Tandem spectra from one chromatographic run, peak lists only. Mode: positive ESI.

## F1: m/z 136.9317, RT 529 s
90.9436 1
105.0024 3
118.9900 6
119.0071 18
124.9247 6
136.9318 100

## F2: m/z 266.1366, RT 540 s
99.0452 9
157.0090 14
159.0610 17
188.9048 10
188.9421 7
188.9702 14
212.9437 9
216.9128 12
248.1082 10
266.1359 100

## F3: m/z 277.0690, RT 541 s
58.0650 100
163.1121 48
163.1513 3
176.9081 36
197.0175 4
213.0378 26
214.9178 11
226.9102 25
245.9401 4
264.0723 35

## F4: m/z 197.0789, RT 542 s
84.9567 100
118.9231 32
132.8909 41
132.9340 40
132.9812 32
146.9582 33
162.9387 38
168.0611 41
179.0275 43
179.0564 53

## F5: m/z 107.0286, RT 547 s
59.0082 4
74.9303 30
74.9973 1
77.0173 14
77.0396 1
84.9560 1
88.9496 6
89.0213 11
97.9729 4
107.0291 100

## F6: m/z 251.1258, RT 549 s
84.9595 28
86.9654 28
100.9498 21
163.1097 30
208.1715 27
218.9089 20
218.9300 31
232.9181 44
232.9496 22
251.1277 100

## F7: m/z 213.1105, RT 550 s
56.9651 32
96.0786 54
134.9434 71
134.9663 65
145.0126 52
159.0104 63
177.0314 59
181.0716 36
195.0317 100
195.1004 34

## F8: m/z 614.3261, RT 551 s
504.3065 24
596.0769 23
608.5526 24
608.7932 23
609.3287 23
610.2435 23
611.0618 25
612.4550 27
612.8171 25
614.3196 100

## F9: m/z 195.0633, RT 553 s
84.9589 100
119.0075 13
122.9402 13
123.0438 7
130.9668 15
144.9644 11
147.0208 29
150.9671 10
166.9560 7
176.9904 15

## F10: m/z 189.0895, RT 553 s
81.0698 15
84.9585 100
111.0809 30
112.8981 35
113.0940 15
127.0058 28
144.0181 37
144.9307 11
171.0123 15
189.0901 19

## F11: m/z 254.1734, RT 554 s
69.0681 23
84.9587 22
135.0416 15
173.1058 35
190.9064 14
203.9843 18
208.1185 11
216.9360 18
226.9346 14
254.1725 100

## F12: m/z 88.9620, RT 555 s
56.9426 9
59.0066 11
60.9876 75
61.0119 2
61.9340 3
70.0488 5
71.9297 8
74.9305 16
84.9562 4
86.9542 100

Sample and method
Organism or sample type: Mus musculus
Mass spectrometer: 6545 Q-TOF LC/MS
Sample: treatment: untreated control; material: bronchoalveolar lavage fluid; health: healthy; extract: chloroform-methanol-water (1:3:1); latitude and longitude as deposited: 40.00 N, 83.02 W
Data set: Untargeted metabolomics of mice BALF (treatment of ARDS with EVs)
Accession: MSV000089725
